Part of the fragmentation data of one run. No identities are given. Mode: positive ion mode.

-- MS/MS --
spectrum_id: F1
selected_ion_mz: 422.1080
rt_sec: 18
m/z	Intensität
200.042	45
203.053	90
226.069	48
244.083	1000
245.087	91
258.097	163
420.149	686
422.109	694

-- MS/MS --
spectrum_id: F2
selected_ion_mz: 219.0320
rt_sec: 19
m/z	Intensität
83.003	82
84.086	77
101.013	861
102.014	123
103.010	94
111.008	135
113.012	270
119.023	599
121.022	213
129.006	772
131.003	169
131.022	198
137.032	236
138.059	108
143.022	352
147.018	1000
148.018	122
149.017	126
156.978	78
161.032	218
173.030	99
192.995	83

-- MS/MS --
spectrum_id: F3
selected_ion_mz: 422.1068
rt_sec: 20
m/z	Intensität
184.049	99
202.058	56
203.054	97
226.067	49
244.081	1000
245.086	97
258.098	88
420.150	395
422.108	252

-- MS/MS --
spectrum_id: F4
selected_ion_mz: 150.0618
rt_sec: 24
m/z	Intensität
61.017	161
68.988	96
74.030	123
82.020	84
84.049	379
85.091	59
86.998	234
87.031	91
96.992	78
102.060	185
104.057	80
105.008	192
109.056	96
110.011	172
110.039	619
123.017	100
128.023	78
128.049	135
133.034	100
134.050	70
135.034	1000
146.034	66

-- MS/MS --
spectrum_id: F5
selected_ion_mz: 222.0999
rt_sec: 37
m/z	Intensität
84.086	63
85.035	62
98.065	70
98.981	46
116.053	113
117.062	61
126.058	125
127.042	47
130.070	155
132.047	154
133.055	52
134.065	195
136.933	89
138.059	240
144.047	128
144.070	186
154.946	73
158.063	111
162.058	1000
164.038	64
170.967	49
190.964	55

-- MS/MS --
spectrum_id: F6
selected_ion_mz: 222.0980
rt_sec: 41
m/z	Intensität
84.049	51
84.086	79
85.034	94
96.050	110
98.064	74
106.069	42
110.075	53
116.053	249
118.927	53
126.058	86
127.041	74
130.071	155
132.046	56
134.064	315
136.046	68
138.059	263
144.049	304
145.052	50
154.946	55
157.078	54
162.059	1000
164.037	67

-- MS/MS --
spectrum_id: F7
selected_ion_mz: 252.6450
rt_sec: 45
m/z	Intensität
84.048	95
84.086	97
86.100	78
116.075	43
120.084	49
129.106	57
130.089	80
132.962	43
136.080	139
137.050	1000
138.052	60
147.117	56
149.074	71
165.061	56
175.122	82
176.039	50
198.932	41
216.944	87
234.955	258

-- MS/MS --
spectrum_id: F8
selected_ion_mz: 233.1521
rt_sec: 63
m/z	Intensität
74.066	911
84.965	248
86.101	1000
132.105	530
158.933	256
168.930	157
187.151	185
198.934	530
204.948	190
216.944	792

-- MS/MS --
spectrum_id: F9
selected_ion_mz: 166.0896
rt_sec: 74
m/z	Intensität
84.965	323
91.060	92
93.074	115
95.053	53
103.058	732
105.049	158
120.085	1000
121.088	57
133.985	61
142.989	89

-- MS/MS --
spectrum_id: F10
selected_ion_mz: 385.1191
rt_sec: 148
m/z	Intensität
95.027	71
96.051	64
98.064	77
112.054	1000
113.060	66
120.049	97
124.054	54
144.069	120
147.059	442
148.063	78
173.133	54
190.064	933
191.068	125
224.053	58

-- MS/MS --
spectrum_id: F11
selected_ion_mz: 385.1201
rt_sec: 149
m/z	Intensität
112.055	991
120.049	52
144.069	65
147.059	523
173.131	49
190.065	1000
191.069	51
224.052	55

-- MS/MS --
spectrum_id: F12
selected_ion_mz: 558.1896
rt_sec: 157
m/z	Intensität
70.072	129
125.077	111
126.059	547
138.059	566
144.070	166
155.087	109
162.060	157
168.068	137
186.081	181
204.090	233
335.114	104
348.079	108
423.143	140
436.153	111
445.163	300
445.665	142
448.140	146
498.169	190
498.661	103
507.662	354
508.162	163
558.190	1000

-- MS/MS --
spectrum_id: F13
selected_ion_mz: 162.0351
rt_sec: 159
m/z	Intensität
89.043	448
91.060	42
107.053	95
116.054	1000
117.060	118
119.023	41
128.029	51
133.056	75
134.064	393
144.049	598
145.054	139
146.062	59
148.011	52
148.043	61

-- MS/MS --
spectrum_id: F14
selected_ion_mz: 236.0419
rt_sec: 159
m/z	Intensität
116.053	99
134.064	207
144.048	185
148.042	60
162.058	1000
163.061	101
174.023	50
190.050	65
192.037	69
202.020	125
208.034	47
210.047	181
220.030	135
228.056	61

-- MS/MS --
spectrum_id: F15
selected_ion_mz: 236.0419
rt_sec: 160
m/z	Intensität
116.053	61
134.064	115
144.047	181
148.042	63
162.059	1000
163.061	63
192.035	93
202.021	93
208.032	50
210.045	83
220.030	117
228.057	74

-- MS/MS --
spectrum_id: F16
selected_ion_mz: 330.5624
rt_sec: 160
m/z	Intensität
144.047	57
162.058	1000
163.062	89
190.052	47
192.037	49
202.021	70
208.064	48
210.047	73
220.031	104
228.057	49
236.027	41
238.042	139
246.010	74
254.036	62
256.052	112
264.021	220
282.031	341
283.032	46
300.040	59

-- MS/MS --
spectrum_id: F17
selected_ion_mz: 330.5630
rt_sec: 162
m/z	Intensität
144.048	43
162.058	1000
163.062	97
190.052	51
192.037	47
202.020	76
210.046	83
220.030	89
228.057	50
238.041	142
246.009	73
254.037	67
256.052	133
264.020	219
282.030	367
300.042	53

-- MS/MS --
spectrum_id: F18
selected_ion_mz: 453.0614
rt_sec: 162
m/z	Intensität
162.058	174
202.019	90
210.047	57
220.032	69
238.041	97
246.010	203
247.013	47
256.051	209
264.021	512
265.023	62
273.025	109
282.030	1000
283.035	106
300.042	140
453.063	140

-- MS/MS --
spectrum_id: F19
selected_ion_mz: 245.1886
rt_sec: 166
m/z	Intensität
69.077	83
72.087	117
81.073	79
84.086	194
85.033	86
86.102	1000
110.075	96
120.084	373
123.121	339
130.090	103
134.063	117
144.048	151
162.058	809
174.026	139
192.039	151
202.020	149
210.045	205
218.016	93
220.030	178
228.058	161
236.027	145
238.041	222

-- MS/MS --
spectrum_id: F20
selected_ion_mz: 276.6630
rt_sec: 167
m/z	Intensität
70.071	97
86.102	59
91.059	85
110.076	94
116.075	71
119.051	66
136.079	729
146.064	85
158.101	82
159.097	63
162.057	184
174.094	75
175.120	84
198.931	105
208.055	70
210.045	63
213.925	69
216.943	223
234.954	1000
235.957	114
252.045	59
252.964	299

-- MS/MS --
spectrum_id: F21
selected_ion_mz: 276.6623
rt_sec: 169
m/z	Intensität
84.086	77
91.058	46
107.052	50
110.075	52
120.085	44
136.078	132
158.096	44
162.058	64
175.122	43
198.933	113
216.943	193
234.954	1000
235.952	93
236.954	43
237.127	47
252.963	225

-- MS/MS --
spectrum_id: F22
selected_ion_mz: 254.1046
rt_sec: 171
m/z	Intensität
84.086	77
86.103	90
110.075	74
120.086	57
122.040	77
130.090	50
136.081	61
137.063	1000
138.066	126
179.073	95
198.932	47
216.943	60
234.953	382
236.951	58

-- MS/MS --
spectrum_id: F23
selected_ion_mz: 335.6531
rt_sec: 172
m/z	Intensität
72.085	75
83.066	54
84.047	52
100.080	142
107.054	124
110.076	1000
111.079	89
120.085	79
136.080	224
156.080	387
159.093	53
162.058	61
187.109	57
206.119	184
207.019	50
234.126	173
238.042	52
256.049	62
264.018	81
277.197	72
282.027	63
294.921	82

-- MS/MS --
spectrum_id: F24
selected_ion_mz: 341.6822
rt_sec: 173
m/z	Intensität
70.071	79
84.086	66
86.101	356
110.075	1000
120.086	49
122.073	82
136.080	59
138.069	51
156.081	47
159.081	96
162.059	189
167.092	55
207.090	97
221.107	192
249.102	75
252.112	72
253.096	111
267.114	76
282.030	48
288.111	73
306.121	139
324.129	119

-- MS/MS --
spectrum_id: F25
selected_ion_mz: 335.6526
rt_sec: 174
m/z	Intensität
83.065	81
84.084	61
86.102	88
100.081	100
107.053	341
110.075	757
114.097	174
121.069	70
136.080	386
143.123	86
146.068	70
149.064	90
156.080	249
171.150	70
175.122	101
206.121	1000
207.123	131
234.124	109
264.021	69
282.031	112
319.203	286
320.206	85

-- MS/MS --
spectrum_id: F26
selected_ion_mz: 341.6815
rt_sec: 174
m/z	Intensität
84.048	70
84.088	66
86.102	340
91.060	64
110.075	1000
116.076	78
119.055	68
122.075	57
136.079	123
141.105	129
147.064	58
159.080	85
162.057	119
166.064	89
176.086	119
177.058	57
221.106	138
249.101	68
252.109	58
267.111	86
306.120	139
324.133	135

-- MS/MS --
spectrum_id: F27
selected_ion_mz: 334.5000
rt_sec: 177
m/z	Intensität
70.070	122
72.086	111
84.087	112
86.103	180
101.076	122
107.053	167
110.075	591
114.094	120
119.055	109
120.085	136
128.111	273
136.080	595
143.121	110
146.064	260
155.121	105
156.081	135
159.094	102
173.132	1000
175.120	117
188.074	411
206.120	507
319.202	240

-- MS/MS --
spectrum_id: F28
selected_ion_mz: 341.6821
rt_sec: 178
m/z	Intensität
86.102	323
102.059	66
108.049	311
110.075	1000
120.086	53
122.065	123
126.058	188
138.059	104
140.075	51
166.054	274
166.091	58
175.125	99
207.089	80
221.105	70
249.099	70
251.143	71
252.114	86
253.097	55
267.113	60
297.147	237
306.118	135
324.130	133

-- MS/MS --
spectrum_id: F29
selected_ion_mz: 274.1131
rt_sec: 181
m/z	Intensität
79.060	82
81.072	93
91.059	426
105.074	1000
106.077	110
109.069	346
119.052	132
120.086	82
133.069	477
137.064	222
151.079	396
159.099	97
161.063	127
179.073	130
181.092	82
198.935	97
202.064	162
216.946	191
228.044	187
234.954	722
246.053	129
252.964	218

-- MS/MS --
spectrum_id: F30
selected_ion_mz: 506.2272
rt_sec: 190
m/z	Intensität
70.071	171
84.051	81
86.101	54
102.059	155
104.058	120
157.064	126
171.080	81
181.064	124
185.058	74
199.074	216
209.057	94
216.101	366
217.103	65
217.137	52
226.086	157
227.069	63
244.094	424
263.141	1000
264.146	156
296.128	49
343.134	130
375.138	97

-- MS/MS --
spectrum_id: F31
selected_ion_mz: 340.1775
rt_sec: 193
m/z	Intensität
70.071	86
84.085	110
85.034	1000
86.101	164
91.059	97
105.074	518
110.076	245
119.052	81
133.068	735
136.082	104
137.064	113
144.105	158
145.104	80
151.077	126
158.098	80
159.094	140
161.063	174
170.062	87
235.102	238
236.103	85
267.109	89
340.178	392

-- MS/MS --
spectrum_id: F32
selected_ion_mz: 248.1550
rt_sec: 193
m/z	Intensität
84.085	135
91.058	122
103.058	76
107.053	105
112.116	199
113.075	163
119.052	96
120.061	79
131.053	111
137.031	49
154.082	48
155.121	759
156.126	47
179.090	77
182.075	108
197.098	100
207.085	111
210.069	147
211.078	57
225.094	1000
226.098	199
243.093	49

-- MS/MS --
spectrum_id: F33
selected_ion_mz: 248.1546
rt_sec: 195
m/z	Intensität
84.086	156
91.058	113
103.059	51
104.067	55
107.053	166
112.117	223
113.075	98
119.053	68
120.061	110
121.069	49
131.054	123
155.121	644
156.123	75
179.089	88
181.070	61
182.076	67
197.099	47
210.071	192
211.075	48
223.031	61
225.093	1000
226.096	156

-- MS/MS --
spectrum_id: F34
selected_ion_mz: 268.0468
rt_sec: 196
m/z	Intensität
94.070	651
97.996	411
116.005	240
120.050	227
124.010	377
130.069	421
136.025	195
138.041	1000
140.006	259
142.022	608
146.064	384
148.042	624
151.043	200
152.032	343
158.015	218
160.032	528
162.041	314
178.042	196
183.047	176
187.040	174
201.057	319
219.032	186

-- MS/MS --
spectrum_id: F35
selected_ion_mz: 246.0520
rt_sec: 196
m/z	Intensität
84.086	191
91.059	157
103.059	80
104.067	63
107.053	104
110.076	49
112.116	308
113.074	155
119.053	74
120.062	88
131.053	108
154.082	43
155.122	591
178.079	41
179.088	79
182.077	108
197.101	57
207.084	64
210.071	175
223.030	73
225.094	1000
226.095	87

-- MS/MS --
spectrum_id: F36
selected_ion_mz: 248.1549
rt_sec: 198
m/z	Intensität
84.086	135
91.058	131
103.059	78
104.067	50
107.052	122
112.116	286
113.075	163
119.054	68
120.061	64
131.052	111
155.121	538
156.125	74
178.080	49
179.086	79
182.076	79
197.099	66
207.084	74
210.071	160
211.076	53
223.029	67
225.094	1000
226.097	139

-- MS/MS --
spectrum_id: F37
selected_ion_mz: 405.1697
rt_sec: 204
m/z	Intensität
83.055	98
86.102	70
112.080	246
130.053	65
139.116	516
140.074	621
140.120	60
141.078	49
158.085	131
167.110	1000
168.069	218
168.114	107
186.079	93
242.141	67

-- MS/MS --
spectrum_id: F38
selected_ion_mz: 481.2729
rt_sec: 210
m/z	Intensität
70.071	100
86.102	151
101.076	77
110.074	85
120.087	73
129.106	79
130.090	88
136.080	119
142.128	72
143.122	69
147.117	112
177.057	115
187.147	1000
188.151	144
199.184	81
215.141	177
226.121	235
231.115	73
258.147	83
286.182	88
359.195	172
373.189	99

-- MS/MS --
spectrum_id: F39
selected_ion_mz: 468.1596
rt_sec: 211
m/z	Intensität
86.102	21
107.055	18
110.075	21
120.084	17
136.082	13
137.065	27
159.098	13
205.136	18
206.120	144
235.145	20
236.130	112
276.212	30
277.193	39
294.036	16
306.219	16
307.200	24
324.226	13
352.077	20
410.117	22
455.256	47
465.250	14
468.159	1000

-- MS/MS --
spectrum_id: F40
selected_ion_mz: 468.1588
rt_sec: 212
m/z	Intensität
72.087	32
86.102	39
107.054	57
110.076	33
136.080	44
137.063	72
147.049	43
149.064	37
159.095	43
188.077	31
205.135	33
206.121	463
207.125	43
236.131	258
243.132	28
250.146	59
277.191	46
306.222	35
307.204	44
324.228	50
455.257	201
468.159	1000

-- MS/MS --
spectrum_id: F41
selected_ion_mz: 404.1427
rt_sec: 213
m/z	Intensität
86.101	146
110.076	58
120.085	144
132.085	48
132.106	48
158.085	49
159.095	84
167.112	73
168.070	51
187.148	53
224.167	62
231.117	134
267.129	105
320.084	100
333.153	120
368.126	93
384.114	80
386.134	980
387.135	129
388.128	64
402.124	77
404.141	1000

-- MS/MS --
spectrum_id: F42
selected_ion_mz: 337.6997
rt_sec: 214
m/z	Intensität
84.086	353
86.102	843
110.075	240
120.085	1000
129.106	182
130.069	394
130.091	232
132.084	383
136.079	338
143.049	653
147.116	219
158.088	247
159.095	581
169.080	167
170.065	130
175.121	252
187.089	363
195.091	131
260.200	183
272.172	292
274.121	755
302.116	173

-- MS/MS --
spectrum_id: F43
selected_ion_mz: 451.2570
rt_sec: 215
m/z	Intensität
70.071	94
72.087	152
86.101	227
100.081	263
110.075	120
120.085	438
130.069	267
136.079	107
146.085	732
159.094	165
159.116	1000
160.118	92
166.091	241
169.137	105
175.122	95
180.107	94
187.113	330
197.132	167
201.126	104
255.111	92
259.162	155
451.254	196

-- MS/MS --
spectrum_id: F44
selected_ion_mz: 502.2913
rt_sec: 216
m/z	Intensität
70.071	159
86.100	117
120.085	295
137.062	214
159.097	58
179.073	68
188.072	70
229.157	752
230.165	61
236.130	1000
237.133	148
249.127	114
250.147	184
277.121	59
279.137	209
279.172	60
306.217	59
307.204	101
324.229	88
485.265	428
486.269	171
502.291	560

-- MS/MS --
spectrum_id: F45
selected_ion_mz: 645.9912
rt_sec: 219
m/z	Intensität
70.071	85
86.102	130
130.054	97
147.080	297
169.101	55
169.138	89
173.131	45
185.170	222
187.148	175
197.132	78
200.142	80
213.162	97
215.141	148
227.107	96
229.157	355
230.160	57
244.132	1000
245.134	128
344.184	80
415.219	49

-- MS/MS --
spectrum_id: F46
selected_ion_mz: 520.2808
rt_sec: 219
m/z	Intensität
86.102	580
116.075	528
118.090	97
120.085	542
150.063	166
159.095	133
171.116	147
173.132	1000
174.134	83
201.127	429
207.083	196
211.147	756
212.149	102
229.157	334
231.171	182
239.143	386
257.153	155
259.165	90
263.140	620
320.168	117
517.257	97
518.198	124

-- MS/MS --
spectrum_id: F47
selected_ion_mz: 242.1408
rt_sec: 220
m/z	Intensität
83.054	440
139.116	1000
140.076	54
167.110	209

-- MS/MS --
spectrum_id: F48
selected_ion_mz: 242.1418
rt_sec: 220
m/z	Intensität
83.054	543
112.081	42
139.115	1000
140.119	49
167.110	158

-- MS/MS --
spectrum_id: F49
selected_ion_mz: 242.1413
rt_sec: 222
m/z	Intensität
83.055	416
93.073	72
95.090	81
110.076	62
110.979	59
112.081	102
121.107	65
133.104	66
139.079	62
139.116	1000
145.104	97
161.132	75
167.109	133
170.063	116
223.066	55

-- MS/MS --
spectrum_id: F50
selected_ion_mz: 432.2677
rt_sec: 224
m/z	Intensität
84.086	101
86.101	397
129.105	133
130.069	93
130.092	158
136.080	1000
137.081	103
147.117	279
159.096	319
170.063	129
187.112	349
199.184	84
215.105	243
216.126	251
249.162	177
251.104	207
260.199	167
279.100	525
280.105	92
328.188	168
373.285	87
378.168	216

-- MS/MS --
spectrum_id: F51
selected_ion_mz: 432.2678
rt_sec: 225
m/z	Intensität
72.087	94
84.085	69
86.101	481
129.106	159
130.091	127
136.079	1000
137.084	88
147.116	208
159.096	120
187.112	333
199.184	108
215.104	241
216.127	79
229.158	68
249.163	156
251.103	130
260.200	129
279.100	473
280.104	84
328.188	142
378.168	181
392.182	62

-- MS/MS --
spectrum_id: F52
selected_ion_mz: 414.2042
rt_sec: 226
m/z	Intensität
70.072	52
72.086	63
86.102	108
120.085	1000
121.088	113
130.067	111
147.117	53
159.095	230
166.090	142
167.093	66
170.063	73
176.111	308
177.113	86
180.102	51
221.130	158
222.134	73
249.126	86
267.139	135
302.162	54
372.114	52
393.137	63
411.237	58

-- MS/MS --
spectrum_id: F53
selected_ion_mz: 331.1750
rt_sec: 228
m/z	Intensität
120.084	53
145.104	43
259.100	43
259.155	1000
260.156	124
269.197	56
329.134	42
331.175	789

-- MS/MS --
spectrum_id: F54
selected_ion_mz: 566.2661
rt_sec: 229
m/z	Intensität
86.102	132
110.075	197
120.086	117
130.069	800
131.073	106
132.084	123
132.105	127
159.095	1000
160.099	136
170.064	136
187.089	346
200.148	171
212.106	134
227.157	163
233.153	177
234.137	137
235.120	274
255.151	223
265.087	122
272.179	797
273.182	161
331.152	180

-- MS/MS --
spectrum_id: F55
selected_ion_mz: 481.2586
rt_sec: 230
m/z	Intensität
85.033	357
110.075	89
120.086	141
126.025	354
130.068	99
136.079	123
144.105	102
149.136	145
156.080	156
167.147	110
180.107	145
213.152	94
221.133	172
231.163	264
269.179	145
302.144	93
315.182	83
320.156	124
355.262	154
356.245	945
357.248	175
481.258	1000

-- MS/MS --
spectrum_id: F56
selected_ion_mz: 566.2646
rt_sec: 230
m/z	Intensität
70.071	139
86.103	174
110.076	203
120.085	120
130.068	738
132.083	155
132.105	118
143.123	179
159.094	1000
160.098	243
170.065	160
187.089	187
215.141	157
227.156	164
233.152	150
234.135	153
235.121	195
255.152	102
272.177	508
273.180	99
331.152	195
484.309	145

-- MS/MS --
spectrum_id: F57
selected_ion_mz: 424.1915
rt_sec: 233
m/z	Intensität
86.103	44
110.074	75
120.086	82
124.079	205
130.070	44
132.084	62
136.081	60
148.078	55
159.096	81
163.083	41
166.090	80
167.077	83
178.065	43
180.105	1000
181.109	142
193.095	58
207.113	44
211.070	43
240.133	42
297.088	81
298.108	41
303.172	139

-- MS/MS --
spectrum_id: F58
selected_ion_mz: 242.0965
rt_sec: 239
m/z	Intensität
94.045	73
107.056	44
122.040	146
137.063	1000
138.067	90
150.069	58
160.993	138
169.060	48
179.003	295
187.077	81
193.014	43
197.015	407
198.017	61
210.023	48
211.028	50
211.080	126
215.027	215
225.045	40
229.089	110
238.017	63
242.094	48

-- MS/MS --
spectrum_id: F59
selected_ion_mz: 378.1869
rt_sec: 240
m/z	Intensität
95.091	64
110.075	858
117.062	87
122.031	57
130.070	269
132.084	581
133.089	60
142.068	111
144.085	210
159.095	1000
160.097	184
167.094	80
170.064	681
171.067	122
182.063	60
195.089	73
219.140	65
224.118	127
234.102	138
252.110	127
301.156	79
365.178	90

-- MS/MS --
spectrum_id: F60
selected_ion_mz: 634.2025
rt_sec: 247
m/z	Intensität
534.220	126
536.236	1000
537.239	320
538.236	83
554.246	80

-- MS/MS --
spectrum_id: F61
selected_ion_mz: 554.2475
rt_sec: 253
m/z	Intensität
462.267	17
500.216	31
518.225	98
519.228	30
536.235	249
537.240	80
538.240	22
554.247	1000

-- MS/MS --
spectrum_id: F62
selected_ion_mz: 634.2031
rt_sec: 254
m/z	Intensität
536.235	1000
537.240	317
538.237	90
554.247	114

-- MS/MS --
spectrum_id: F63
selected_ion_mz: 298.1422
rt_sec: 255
m/z	Intensität
81.075	56
107.090	46
119.090	90
121.070	67
123.085	50
131.091	81
133.106	123
143.091	59
145.105	63
157.104	64
159.120	88
161.138	67
163.972	537
170.119	53
181.982	1000
183.117	46
199.994	846
201.989	70
218.004	213
224.129	45
240.996	71
253.203	55

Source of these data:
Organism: Mus musculus
Instrument: impact
Study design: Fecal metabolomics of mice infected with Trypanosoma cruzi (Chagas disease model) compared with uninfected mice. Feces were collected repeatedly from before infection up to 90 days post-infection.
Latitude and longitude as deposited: 32.84 N, 117.26 W
Method: LC-MS C18 positive ESI, maXis Impact
Infection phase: pre
Treatment: Trypanosoma cruzi infection (CL+Luc)
Extract: 50% methanol
Health: Chagas disease (infected)
Material: feces
Time: day 0 post-infection
